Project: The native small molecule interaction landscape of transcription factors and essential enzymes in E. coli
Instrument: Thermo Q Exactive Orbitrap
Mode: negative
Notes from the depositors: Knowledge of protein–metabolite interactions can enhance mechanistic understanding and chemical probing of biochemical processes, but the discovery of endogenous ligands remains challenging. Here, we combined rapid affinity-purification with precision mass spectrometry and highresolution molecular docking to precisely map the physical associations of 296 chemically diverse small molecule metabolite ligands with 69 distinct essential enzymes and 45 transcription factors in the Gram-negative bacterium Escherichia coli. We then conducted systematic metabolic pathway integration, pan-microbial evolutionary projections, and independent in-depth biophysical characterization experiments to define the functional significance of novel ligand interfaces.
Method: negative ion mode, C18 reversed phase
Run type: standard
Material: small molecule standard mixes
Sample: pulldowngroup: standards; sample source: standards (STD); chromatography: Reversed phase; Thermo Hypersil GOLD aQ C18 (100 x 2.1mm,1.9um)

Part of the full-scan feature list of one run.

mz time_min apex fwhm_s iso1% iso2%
292.929 0.54 2.3e5 12 - -
629.807 0.54 2.3e5 9 - -
635.901 0.54 2.1e5 4 - -
159.978 0.54 2.0e5 23 - -
686.797 0.54 1.8e5 8 45 -
751.777 0.54 1.8e5 7 25 -
534.818 0.54 1.6e5 12 - -
621.820 0.54 1.5e5 7 47 -
244.963 0.54 1.4e5 13 - -
759.765 0.54 1.4e5 7 37 -
938.724 0.54 1.3e5 9 45 -
304.913 0.56 3.0e7 15 6 2
434.871 0.56 1.2e7 12 8 2
418.894 0.56 4.9e6 13 20 15
564.829 0.56 3.8e6 10 10 4
278.001 0.56 1.7e6 4 7 -
308.906 0.56 1.4e6 14 - -
694.786 0.56 1.4e6 10 15 12
407.959 0.56 1.3e6 4 11 -
388.040 0.56 8.2e5 4 18 -
537.916 0.56 7.2e5 4 - -
668.788 0.56 4.4e5 10 - -
808.767 0.56 4.1e5 10 36 27
667.874 0.56 3.2e5 4 - -
391.981 0.56 3.2e5 4 - -
447.844 0.56 2.8e5 8 43 38
568.822 0.56 2.7e5 9 - -
521.938 0.56 2.6e5 4 - -
262.023 0.56 1.8e5 4 - -
954.701 0.56 1.8e5 9 29 27
169.438 0.56 1.8e5 15 - -
290.033 0.56 1.4e5 4 - -
585.790 0.56 1.2e5 9 - -
274.060 0.57 2.8e6 5 9 -
404.018 0.57 2.4e6 5 12 -
533.975 0.57 1.1e6 4 12 -
408.872 0.57 6.6e5 35 8 -
323.884 0.57 6.0e5 12 - -
538.829 0.57 5.3e5 12 18 15
517.998 0.57 4.4e5 4 25 -
663.933 0.57 4.4e5 4 - -
455.832 0.57 3.5e5 10 22 24
318.929 0.57 3.3e5 15 - -
258.083 0.57 3.2e5 4 - -
392.896 0.57 2.6e5 37 21 -
278.082 0.57 2.4e5 4 - -
306.077 0.57 2.4e5 4 - -
647.956 0.57 1.9e5 4 - -
482.814 0.57 1.7e5 12 - -
319.889 0.57 1.7e5 14 - -
698.781 0.57 1.6e5 9 - -
793.891 0.57 1.6e5 4 - -
348.878 0.57 1.4e5 8 - -
422.849 0.57 1.4e5 11 - -
307.908 0.57 1.3e5 13 - -
158.977 0.59 1.4e6 26 - -
548.851 0.59 1.4e6 10 22 18
320.886 0.59 1.2e6 14 7 20
450.843 0.59 9.7e5 10 12 43
438.864 0.59 8.4e5 12 8 5
568.805 0.59 5.6e5 10 14 10
678.809 0.59 4.6e5 9 29 21
636.780 0.59 4.0e5 10 23 24
190.927 0.59 3.9e5 18 - -
422.870 0.59 3.4e5 16 22 21
652.758 0.59 3.2e5 10 18 18
352.856 0.59 3.1e5 15 - -
552.828 0.59 2.9e5 10 27 16
160.975 0.59 2.7e5 23 - -
532.874 0.59 2.5e5 10 35 32
512.822 0.59 2.5e5 9 32 29
180.898 0.59 2.1e5 24 - -
448.887 0.59 2.0e5 9 - -
404.913 0.59 2.0e5 14 - -
437.865 0.59 1.6e5 11 - -
580.801 0.59 1.6e5 7 - -
554.804 0.59 1.4e5 12 - -
312.904 0.59 1.4e5 13 - -
174.955 0.61 1.8e7 31 3 1
178.050 0.61 9.0e5 5 10 -
438.848 0.61 8.6e5 12 11 5
338.918 0.61 5.7e5 37 19 18
484.853 0.61 5.3e5 11 10 -
453.841 0.61 4.7e5 10 - -
178.948 0.61 4.0e5 31 - -
552.806 0.61 3.0e5 10 - -
650.815 0.61 2.5e5 11 23 71
340.025 0.61 2.2e5 4 - -
454.839 0.61 1.7e5 10 - -
424.843 0.61 1.6e5 30 - -
454.820 0.61 1.5e5 32 - -
555.804 0.61 1.5e5 10 - -
174.076 0.61 1.4e5 16 - -
828.737 0.61 1.2e5 11 - -
582.801 0.61 1.2e5 8 - -
310.923 0.62 1.3e5 39 - -
267.073 0.64 2.6e7 4 11 1
397.030 0.64 3.0e6 4 12 -
526.988 0.64 1.4e6 4 15 -
656.946 0.64 7.3e5 4 17 -
381.053 0.64 4.2e5 4 - -
786.904 0.64 3.5e5 4 - -
268.070 0.64 3.5e5 4 - -
511.010 0.64 2.8e5 4 - -
640.968 0.64 2.4e5 4 - -
494.850 0.64 2.1e5 23 - -
740.898 0.64 1.5e5 4 - -
222.898 0.64 1.4e5 24 - -
278.914 0.65 8.0e5 42 6 -
465.018 0.65 2.4e5 5 - -
594.978 0.65 1.7e5 4 - -
206.972 0.67 5.9e6 21 5 2
502.858 0.67 2.0e6 8 10 3
180.065 0.67 1.1e6 5 10 -
632.816 0.67 8.3e5 8 12 6
486.881 0.67 6.3e5 8 21 16
264.018 0.67 6.2e5 5 8 -
422.885 0.67 3.3e5 19 - -
162.982 0.67 3.2e5 18 - -
393.976 0.67 3.1e5 5 - -
356.923 0.67 2.9e5 7 18 16
335.060 0.67 2.4e5 5 - -
762.774 0.67 2.2e5 7 - -
476.859 0.67 2.2e5 8 - -
310.024 0.67 1.9e5 4 - -
606.817 0.67 1.9e5 9 - -
518.830 0.67 1.4e5 9 - -
178.977 0.69 5.9e6 21 3 13
260.045 0.69 1.7e6 5 8 -
372.901 0.69 1.2e6 7 7 -
242.943 0.69 1.2e6 7 5 -
390.002 0.69 8.0e5 5 11 -
570.846 0.69 6.7e5 6 11 -
440.888 0.69 6.6e5 5 - -
256.955 0.69 5.4e5 20 - -
222.984 0.69 4.3e5 18 - -
506.835 0.69 3.9e5 10 11 -
226.965 0.69 3.2e5 7 12 -
616.839 0.69 3.0e5 8 33 -
519.960 0.69 2.9e5 5 - -
176.978 0.69 2.8e5 18 - -
194.989 0.69 2.3e5 20 - -
700.804 0.69 2.3e5 5 - -
310.931 0.69 2.2e5 5 - -
457.990 0.69 2.1e5 3 - -
554.868 0.69 1.9e5 5 - -
374.025 0.69 1.8e5 4 - -
328.032 0.69 1.8e5 4 - -
508.875 0.69 1.8e5 4 - -
490.858 0.69 1.7e5 11 - -
244.067 0.69 1.6e5 5 - -
198.074 0.69 1.5e5 4 - -
376.878 0.69 1.5e5 11 - -
638.833 0.69 1.4e5 4 - -
587.947 0.69 1.3e5 4 - -
152.977 0.69 1.3e5 23 - -
150.982 0.70 2.7e5 23 - -
235.998 0.77 1.8e6 5 9 -
365.956 0.77 1.2e6 5 10 -
152.045 0.77 9.2e5 5 7 -
282.004 0.77 6.5e5 5 - -
495.914 0.77 6.4e5 5 12 -
208.003 0.77 3.2e5 5 - -
349.979 0.77 2.9e5 5 18 -
433.943 0.77 2.8e5 5 - -
411.962 0.77 2.4e5 5 - -
479.936 0.77 2.1e5 5 24 -
563.901 0.77 1.8e5 4 - -
625.872 0.77 1.5e5 5 20 -
252.945 0.79 4.0e5 23 5 21
348.915 0.79 1.5e5 24 18 28
296.992 0.79 1.3e5 37 - -
382.903 0.80 3.1e5 24 - -
433.992 0.84 1.7e5 11 26 20
410.898 0.84 1.5e5 24 - -
190.053 0.85 6.4e6 12 8 5
320.012 0.85 1.8e6 11 10 5
449.969 0.85 7.8e5 11 12 5
274.006 0.85 2.5e5 12 10 -
280.940 0.85 2.1e5 25 - -
579.927 0.85 2.0e5 11 - -
304.034 0.85 1.6e5 12 - -
324.033 0.85 1.5e5 11 - -
516.825 0.89 2.1e5 21 13 -
414.875 0.89 2.1e5 17 - -
324.863 0.89 1.7e5 34 - -
284.917 0.89 1.6e5 19 - -
266.907 0.89 1.6e5 19 - -
170.870 0.89 1.5e5 19 - -
354.896 0.90 6.0e5 35 7 10
228.959 0.92 1.1e6 22 - -
182.081 0.92 5.4e5 9 10 -
162.838 0.92 5.3e5 25 - -
160.841 0.92 5.3e5 25 - -
170.832 0.92 4.5e5 19 - -
210.949 0.92 4.4e5 22 - -
182.954 0.92 3.2e5 22 - -
168.835 0.92 2.8e5 18 - -
356.067 0.92 2.8e5 5 - -
260.932 0.92 2.7e5 16 - -
